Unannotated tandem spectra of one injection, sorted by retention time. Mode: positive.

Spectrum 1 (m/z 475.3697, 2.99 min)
Peak m/z,Relative
88.077,0.01
88.114,0.02
121.102,0.01
131.087,0.01
135.121,0.01
147.114,0.01
163.145,0.01
175.147,0.01
201.164,0.01
251.045,0.05
251.060,0.01
256.965,0.01
295.190,0.01
301.212,0.01
307.107,0.09
328.290,0.01
363.172,0.17
377.282,0.01
387.326,0.01
414.951,0.01
415.286,0.02
415.350,0.01
415.366,0.01
419.235,0.07
439.358,0.03
440.351,0.01
457.367,0.04
475.375,1.00

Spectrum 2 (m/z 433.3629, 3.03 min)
Peak m/z,Relative
67.056,0.02
109.102,0.01
187.147,0.01
229.197,0.02
263.050,0.04
271.241,0.01
303.235,0.02
312.301,0.06
319.262,0.02
331.260,0.02
387.357,0.04
397.309,0.03
397.352,0.04
415.319,0.05
415.356,0.40
416.314,0.02
433.366,1.00

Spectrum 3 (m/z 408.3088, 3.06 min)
Peak m/z,Relative
81.019,0.13
94.027,0.05
136.073,0.05
150.088,0.05
164.103,0.07
178.120,0.08
192.135,0.06
195.122,0.07
206.151,0.09
220.167,0.07
221.174,0.69
222.182,0.05
236.161,0.05
248.162,0.05
249.169,0.03
250.177,1.00
266.172,0.36
362.302,0.24
391.341,0.05
406.293,0.21
408.308,0.70

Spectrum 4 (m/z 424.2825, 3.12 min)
Peak m/z,Relative
237.147,0.06
239.147,0.05
323.224,1.00
341.235,0.39
359.252,0.03
364.249,0.07
406.381,0.03
407.347,0.08
424.280,0.10

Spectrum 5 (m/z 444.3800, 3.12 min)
Peak m/z,Relative
59.062,0.43
121.098,0.03
185.114,0.04
309.207,0.08
310.212,0.23
311.294,0.50
323.227,0.30
324.228,0.75
327.219,0.06
328.216,0.08
341.231,0.12
342.239,0.39
345.244,0.02
363.291,0.04
363.362,0.08
377.302,0.08
381.372,0.11
384.252,0.17
384.285,0.06
395.318,0.03
402.280,0.03
409.358,0.11
427.340,0.05
427.370,0.09
444.383,1.00

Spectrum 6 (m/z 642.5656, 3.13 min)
Peak m/z,Relative
149.131,0.02
253.257,0.02
263.235,0.05
281.247,0.17
299.256,0.12
311.301,0.03
317.270,0.15
361.232,0.43
362.233,0.48
561.484,0.07
579.494,0.08
607.528,0.03
624.458,0.10
625.475,0.02
642.564,1.00

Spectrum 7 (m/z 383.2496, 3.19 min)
Peak m/z,Relative
301.142,0.06
323.226,1.00
341.237,0.44
359.247,0.03

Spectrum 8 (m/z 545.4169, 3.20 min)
Peak m/z,Relative
147.112,0.01
189.161,0.01
247.165,0.02
265.175,0.02
273.181,0.03
273.265,0.01
291.222,0.01
295.225,0.06
303.229,0.01
307.262,0.01
309.212,0.01
321.241,0.07
323.227,0.02
405.368,0.01
419.388,0.02
433.404,0.02
447.419,0.01
461.434,0.01
485.203,0.01
486.267,0.01
509.430,0.01
509.469,0.01
527.431,0.01
527.480,0.11
543.682,0.01
545.416,1.00

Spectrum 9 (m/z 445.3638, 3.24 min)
Peak m/z,Relative
59.063,0.04
189.166,0.01
311.214,0.04
312.293,0.02
323.229,0.02
324.229,0.05
325.228,0.10
327.222,0.03
329.223,0.03
333.285,0.02
342.231,0.02
343.242,0.02
361.256,0.01
385.180,0.02
385.248,0.04
427.356,0.03
428.398,0.01
445.365,1.00

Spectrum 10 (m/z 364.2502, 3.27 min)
Peak m/z,Relative
57.072,0.05
70.075,0.03
95.087,0.06
135.116,0.03
149.023,0.07
149.133,0.04
150.028,0.04
151.096,0.05
220.215,0.03
253.251,0.06
254.252,0.06
255.256,0.17
323.223,0.41
327.285,0.17
328.292,0.11
329.295,1.00
341.234,0.29
346.304,0.04
346.360,0.08
347.306,0.74
359.243,0.07

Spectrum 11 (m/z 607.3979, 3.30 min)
Peak m/z,Relative
59.062,0.06
185.080,0.04
301.140,0.88
329.243,0.73
341.238,0.13
391.205,0.12
429.340,0.06
443.345,0.18
444.357,0.06
465.250,0.25
477.313,0.05
505.061,0.03
525.205,0.10
525.342,0.13
547.251,1.00
547.277,0.22
547.361,0.17
572.464,0.10
575.458,0.14
581.255,0.07
589.526,0.17
590.482,0.32
605.411,0.30

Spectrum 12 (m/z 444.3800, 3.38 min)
Peak m/z,Relative
59.062,1.00
199.166,0.04
267.263,0.04
309.208,0.05
311.292,0.16
323.223,0.03
324.226,0.16
335.294,0.03
341.245,0.06
342.240,0.09
381.373,0.04
395.317,0.08
399.249,0.04
409.328,0.06
427.341,0.15
427.381,0.10
444.377,0.93

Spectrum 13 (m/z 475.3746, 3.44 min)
Peak m/z,Relative
121.026,0.01
149.025,0.03
251.047,0.05
299.234,0.02
307.108,0.04
313.164,0.01
363.171,0.10
415.370,0.01
419.233,0.05
431.392,0.01
457.333,0.03
458.287,0.02
475.375,1.00

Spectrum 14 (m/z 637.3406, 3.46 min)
Peak m/z,Relative
165.030,0.02
241.061,0.01
297.126,0.02
337.026,0.01
353.187,0.11
393.085,0.02
525.181,0.02
525.215,0.05
581.241,0.06
581.276,0.17
628.954,0.01
635.265,0.01
637.340,1.00

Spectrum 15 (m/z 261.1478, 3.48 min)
Peak m/z,Relative
98.976,1.00
99.980,0.30
116.987,0.04
140.002,0.43
141.005,0.19
145.103,0.08
159.034,0.23
160.036,0.15
177.004,0.17
178.047,0.13
178.962,0.06
200.059,0.09
200.975,0.12
201.061,0.23
201.108,0.03
218.979,0.10

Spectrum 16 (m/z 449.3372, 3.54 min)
Peak m/z,Relative
59.062,1.00
153.125,0.03
279.229,0.08
389.259,0.10
431.355,0.04
431.382,0.07

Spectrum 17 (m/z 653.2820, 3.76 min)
Peak m/z,Relative
262.976,0.02
329.097,0.02
352.997,0.01
385.159,0.01
413.264,0.02
541.155,0.11
593.195,0.01
593.379,0.02
597.220,0.30
636.302,0.02
651.174,0.01
653.281,1.00

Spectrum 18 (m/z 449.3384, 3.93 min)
Peak m/z,Relative
59.062,1.00
319.259,0.03
417.335,0.13
431.382,0.04
449.333,0.63

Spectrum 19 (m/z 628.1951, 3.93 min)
Peak m/z,Relative
73.049,0.04
207.032,0.05
223.063,0.23
225.042,0.03
241.074,0.03
266.999,0.14
268.979,0.03
281.050,0.19
285.010,0.04
297.082,0.08
299.060,0.04
341.017,0.17
355.069,0.89
359.028,0.07
371.101,1.00
429.088,0.17
445.121,0.30
593.161,0.08
611.163,0.03
628.191,0.56

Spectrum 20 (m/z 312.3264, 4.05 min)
Peak m/z,Relative
57.073,0.02
91.055,0.08
116.105,0.01
130.124,0.01
133.099,0.01
149.024,0.12
183.103,0.01
205.084,0.01
210.927,0.01
221.113,0.01
276.277,0.01
294.210,0.01
295.228,0.02
312.326,1.00

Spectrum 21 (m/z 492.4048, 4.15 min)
Peak m/z,Relative
100.112,0.04
102.128,1.00
251.046,0.14
307.109,0.18
363.172,0.31
391.296,0.04
419.233,0.23
474.389,0.03
475.298,0.36
492.405,0.53

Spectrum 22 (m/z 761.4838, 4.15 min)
Peak m/z,Relative
179.106,0.05
184.071,0.03
219.173,1.00
688.393,0.04
744.458,0.12
761.483,1.00

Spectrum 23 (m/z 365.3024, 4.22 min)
Peak m/z,Relative
57.070,0.01
88.113,0.14
95.088,0.01
126.049,0.01
165.097,0.01
185.042,0.06
203.051,0.16
320.291,0.01
347.333,0.03
365.303,1.00

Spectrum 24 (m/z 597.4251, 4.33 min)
Peak m/z,Relative
317.178,0.04
319.194,0.01
335.189,0.01
498.477,0.01
516.483,0.03
526.466,0.02
534.495,0.01
544.479,0.12
562.491,0.10
579.422,0.01
579.492,0.01
580.499,0.11
597.424,1.00

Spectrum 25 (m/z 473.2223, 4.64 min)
Peak m/z,Relative
147.019,0.13
147.116,0.04
165.030,0.07
229.002,0.05
249.067,0.15
305.034,0.05
305.130,0.23
361.095,0.10
361.191,0.65
413.261,0.04
417.157,1.00
417.254,0.38
473.220,0.48

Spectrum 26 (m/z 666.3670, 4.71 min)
Peak m/z,Relative
509.184,0.12
565.246,0.09
621.310,1.00
666.368,0.95

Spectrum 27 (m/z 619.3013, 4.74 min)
Peak m/z,Relative
339.251,0.95
559.781,0.11
559.951,0.11
601.479,1.00

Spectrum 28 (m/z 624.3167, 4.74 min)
Peak m/z,Relative
215.143,0.01
223.053,0.01
224.053,0.01
225.056,0.02
226.060,0.01
241.060,0.01
271.203,0.01
272.209,0.01
273.211,0.02
274.216,0.01
279.113,0.01
280.117,0.02
281.118,0.01
282.123,0.01
297.121,0.01
335.173,0.01
336.179,0.02
337.185,0.02
338.186,0.01
379.092,0.01
434.155,0.01
435.156,0.02
436.162,0.01
454.124,0.02
455.126,0.03
456.130,0.02
510.189,0.02
511.190,0.08
512.193,0.13
566.243,0.01
567.254,0.03
568.257,0.11
622.319,0.01
624.318,1.00

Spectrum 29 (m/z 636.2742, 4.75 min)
Peak m/z,Relative
224.055,0.17
512.208,1.00
522.953,0.76
621.305,0.83

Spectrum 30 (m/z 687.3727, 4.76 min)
Peak m/z,Relative
627.318,1.00
645.329,0.70
646.302,0.34
687.376,0.11

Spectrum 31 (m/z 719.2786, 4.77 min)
Peak m/z,Relative
97.077,0.01
99.093,0.01
184.073,0.12
185.073,0.01
271.206,0.01
325.094,0.01
367.099,0.01
385.111,0.01
391.132,0.01
441.298,0.02
603.196,0.01
643.293,0.01
659.251,0.02
659.280,0.02
677.267,0.01
719.277,1.00

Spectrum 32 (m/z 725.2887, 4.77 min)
Peak m/z,Relative
184.072,0.04
643.290,1.00
684.233,0.23
725.293,0.46

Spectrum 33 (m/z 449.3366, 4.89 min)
Peak m/z,Relative
59.063,1.00
59.084,0.03
291.232,0.04
389.341,0.04
417.335,0.03
431.314,0.04
431.387,0.16

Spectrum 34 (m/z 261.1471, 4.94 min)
Peak m/z,Relative
98.975,1.00
99.980,0.24
116.984,0.42
139.998,0.67
140.981,0.04
141.004,0.46
158.996,0.17
159.030,0.20
159.997,0.21
160.036,0.19
177.038,0.36
178.044,0.16
201.066,0.14
204.172,0.10
219.122,0.05

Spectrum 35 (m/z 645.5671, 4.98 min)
Peak m/z,Relative
88.113,0.10
175.144,0.01
177.111,0.01
184.071,0.01
525.899,0.01
558.461,0.05
585.713,0.02
610.464,0.02
627.486,0.02
628.426,0.03
645.566,1.00

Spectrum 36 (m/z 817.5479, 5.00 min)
Peak m/z,Relative
163.111,0.08
219.174,0.36
470.228,0.02
576.270,0.11
632.332,0.19
688.395,0.14
817.547,1.00

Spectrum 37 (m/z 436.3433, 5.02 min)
Peak m/z,Relative
57.076,0.07
109.104,0.10
113.132,0.08
127.146,0.04
149.021,0.86
167.032,0.15
279.156,0.05
376.258,0.03
391.281,0.55
419.317,0.07
436.346,1.00

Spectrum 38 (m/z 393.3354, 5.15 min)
Peak m/z,Relative
57.070,0.01
113.134,0.01
149.022,0.23
150.026,0.24
151.028,0.20
167.033,0.04
168.036,0.03
169.039,0.03
281.163,0.06
290.963,0.02
332.942,0.02
375.239,0.01
376.264,0.02
393.333,1.00

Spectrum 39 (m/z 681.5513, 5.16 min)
Peak m/z,Relative
468.473,0.02
474.467,0.02
492.477,0.02
498.485,0.19
622.478,0.34
681.551,1.00

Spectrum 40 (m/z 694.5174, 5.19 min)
Peak m/z,Relative
236.235,0.01
252.233,0.01
280.262,0.01
346.011,0.01
448.785,0.02
449.280,0.01
474.467,0.08
475.471,0.02
489.279,0.01
492.479,0.09
493.483,0.02
579.541,0.02
624.399,0.01
636.405,0.01
654.419,0.04
655.411,0.01
664.980,0.08
665.479,0.04
692.292,0.01
694.517,1.00

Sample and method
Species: Homo sapiens
Study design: Serum lipidomics of patients with secondary progressive multiple sclerosis (SPMS) compared with benign multiple sclerosis (BMS). The aim is to find lipid biomarkers that distinguish SPMS from BMS. Pooled plasma, lipid standards and experiment pool runs serve as controls.
Preparation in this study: Serum lipid extraction.
Method: LC-QTOF positive mode
Material: serum
Clinical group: benign multiple sclerosis
Dataset: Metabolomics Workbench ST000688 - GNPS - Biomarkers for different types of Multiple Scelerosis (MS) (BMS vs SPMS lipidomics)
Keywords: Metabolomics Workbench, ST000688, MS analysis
